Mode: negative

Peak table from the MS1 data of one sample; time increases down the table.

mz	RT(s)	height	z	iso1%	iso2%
196.954	100	1.7e1	-	-	-
259.896	100	1.6e1	-	-	-
690.878	101	2.3e1	-	-	-
178.888	102	7.9e0	-	-	-
302.786	103	1.9e1	-	-	-
116.965	103	6.9e0	-	-	-
563.910	104	1.5e1	-	-	-
140.899	104	1.3e1	-	-	-
304.783	105	1.9e1	-	-	-
305.789	107	1.4e1	-	-	-
307.785	108	1.6e1	-	-	-
145.898	110	1.5e1	-	-	-
306.080	111	1.2e1	-	-	-
299.789	111	1.0e1	-	-	-
301.787	112	1.1e1	-	-	-
144.895	113	1.6e1	-	-	-
767.049	115	2.3e1	-	-	-
102.934	115	8.1e0	-	-	-
641.077	116	2.2e1	-	-	-
304.779	118	1.3e1	-	-	-
148.902	118	9.1e0	-	-	-
520.960	118	7.1e0	-	-	-
145.897	120	1.4e1	-	-	-
176.850	121	1.0e1	-	-	-
146.938	121	7.1e0	-	-	-
143.900	122	2.1e1	-	-	-
772.057	122	2.0e1	-	-	-
187.889	122	6.1e0	-	-	-
699.111	123	1.9e1	-	-	-
300.786	126	1.2e1	-	-	-
613.150	126	7.1e0	-	-	-
396.825	126	5.1e0	-	-	-
144.896	128	2.5e1	-	-	-
220.838	128	9.4e0	-	-	-
938.270	130	2.4e1	-	-	-
242.863	130	1.1e1	-	-	-
793.213	131	1.3e1	-	-	-
178.845	131	1.2e1	-	-	-
103.923	131	4.3e0	-	-	-
176.848	133	1.0e1	-	-	-
178.883	133	4.1e0	-	-	-
188.883	134	9.9e0	-	-	-
616.673	134	4.1e0	-	-	-
140.901	135	1.4e1	-	-	-
219.828	136	9.1e0	-	-	-
148.901	136	8.6e0	-	-	-
142.892	140	1.4e1	-	-	-
800.984	140	8.1e0	-	-	-
585.954	141	2.3e1	-	-	-
247.940	142	1.5e1	-	-	-
240.858	142	1.2e1	-	-	-
457.783	143	6.1e0	-	-	-
328.918	145	5.1e0	-	-	-
216.829	148	6.0e0	-	-	-
306.783	149	2.2e1	-	-	-
143.900	149	1.2e1	-	-	-
308.793	154	1.5e1	-	-	-
237.878	155	6.6e0	-	-	-
137.011	156	1.3e1	-	-	-
143.895	157	2.1e1	-	-	-
140.898	158	1.7e1	-	-	-
390.829	161	9.1e0	-	-	-
116.928	162	1.2e1	-	-	-
176.851	162	1.2e1	-	-	-
134.866	162	6.1e0	-	-	-
363.733	162	6.1e0	-	-	-
303.784	163	1.3e1	-	-	-
190.889	164	1.2e1	-	-	-
309.780	164	6.1e0	-	-	-
301.787	165	1.0e1	-	-	-
305.791	166	2.0e1	-	-	-
202.886	167	8.3e0	-	-	-
429.806	167	6.1e0	-	-	-
571.985	169	1.6e1	-	-	-
101.966	169	6.7e0	-	-	-
115.923	169	6.1e0	-	-	-
240.860	170	1.2e1	-	-	-
307.781	170	1.0e1	-	-	-
137.012	171	1.9e1	-	-	-
244.862	171	1.5e1	-	-	-
308.779	171	1.4e1	-	-	-
176.848	171	8.1e0	-	-	-
243.859	171	8.1e0	-	-	-
190.885	175	1.5e1	-	-	-
532.761	175	8.1e0	-	-	-
202.898	175	8.1e0	-	-	-
188.885	176	1.0e1	-	-	-
325.097	176	9.1e0	-	-	-
156.943	176	8.1e0	-	-	-
308.873	177	5.1e0	-	-	-
302.785	180	1.9e1	-	-	-
270.868	180	1.0e1	-	-	-
137.010	182	1.2e1	-	-	-
532.023	183	1.0e1	-	-	-
116.931	185	1.1e1	-	-	-
655.147	188	2.3e1	-	-	-
244.857	188	1.0e1	-	-	-
240.863	190	1.4e1	-	-	-
116.928	191	1.3e1	-	-	-
163.890	191	1.0e1	-	-	-
305.786	194	1.5e1	-	-	-
247.942	194	1.2e1	-	-	-
611.145	194	1.1e1	-	-	-
728.148	194	1.0e1	-	-	-
143.901	195	1.5e1	-	-	-
238.862	195	6.1e0	-	-	-
144.894	196	2.0e1	-	-	-
304.785	198	1.7e1	-	-	-
140.901	198	1.6e1	-	-	-
178.845	206	1.9e1	-	-	-
143.899	206	1.8e1	-	-	-
784.158	207	1.3e1	-	-	-
960.056	211	2.4e1	-	-	-
137.009	213	1.5e1	-	-	-
176.845	214	9.2e0	-	-	-
140.901	217	1.3e1	-	-	-
250.941	219	2.2e1	-	-	-
754.194	223	2.5e1	-	-	-
753.217	227	1.2e1	-	-	-
116.928	230	1.4e1	-	-	-
102.946	232	9.1e0	-	-	-
148.901	233	1.3e1	-	-	-
639.123	237	2.1e1	-	-	-
818.991	237	1.8e1	-	-	-
178.846	238	2.5e1	-	-	-
304.789	241	1.5e1	-	-	-
247.942	242	1.0e1	-	-	-
144.896	243	1.9e1	-	-	-
246.939	244	1.9e1	-	-	-
708.053	245	2.6e1	-	-	-
116.930	246	1.7e1	-	-	-
140.901	248	1.7e1	-	-	-
248.937	249	2.3e1	-	-	-
246.936	249	2.0e1	-	-	-
145.897	249	1.3e1	-	-	-
551.181	250	2.4e1	-	-	-
307.783	250	1.1e1	-	-	-
302.785	251	1.4e1	-	-	-
176.845	255	2.3e1	-	-	-
1238.215	256	2.3e1	-	-	-
248.941	256	1.7e1	-	-	-
178.841	258	2.5e1	-	-	-
863.916	258	2.2e1	-	-	-
877.931	261	2.1e1	-	-	-
794.989	263	1.7e1	-	-	-
137.009	265	1.7e1	-	-	-
176.849	265	1.4e1	-	-	-
148.899	265	1.1e1	-	-	-
739.046	266	1.6e1	-	-	-
115.922	266	7.1e0	-	-	-
247.935	267	1.0e1	-	-	-
144.894	268	2.6e1	-	-	-
304.786	269	1.6e1	-	-	-
190.889	270	1.5e1	-	-	-
701.043	276	1.8e1	-	-	-
841.954	276	1.4e1	-	-	-
246.939	277	1.8e1	-	-	-
115.005	281	2.3e1	-	-	-
102.949	282	1.0e1	-	-	-
115.921	284	9.0e0	-	-	-
1045.379	285	2.0e1	-	-	-
304.782	285	1.4e1	-	-	-
101.965	286	9.1e0	-	-	-
145.896	287	1.2e1	-	-	-
143.899	288	2.3e1	-	-	-
300.791	288	1.3e1	-	-	-
650.185	289	1.9e1	-	-	-
894.233	292	2.2e1	-	-	-
190.889	292	1.8e1	-	-	-
240.862	292	1.4e1	-	-	-
142.898	293	1.2e1	-	-	-
240.868	294	1.4e1	-	-	-
144.893	296	1.9e1	-	-	-
304.791	296	1.5e1	-	-	-
1144.413	297	1.8e1	-	-	-
615.204	297	8.1e0	-	-	-
246.936	298	2.1e1	-	-	-
140.899	298	1.5e1	-	-	-
137.008	299	1.6e1	-	-	-
264.818	302	5.1e0	-	-	-
250.942	303	2.1e1	-	-	-
178.846	303	1.9e1	-	-	-
134.866	303	6.1e0	-	-	-
436.048	304	1.7e1	-	-	-
187.888	304	9.2e0	-	-	-
158.939	305	5.5e0	-	-	-
542.006	306	2.0e1	-	-	-
342.845	306	5.1e0	-	-	-
148.900	307	1.7e1	-	-	-
244.864	307	8.1e0	-	-	-
310.796	307	6.2e0	-	-	-
144.898	308	2.3e1	-	-	-
142.895	308	1.9e1	-	-	-
300.787	309	1.1e1	-	-	-
752.287	310	9.1e0	-	-	-
302.785	311	2.1e1	-	-	-
154.946	312	5.1e0	-	-	-
732.277	314	2.1e1	-	-	-
300.782	314	5.8e0	-	-	-
360.739	315	4.1e0	-	-	-
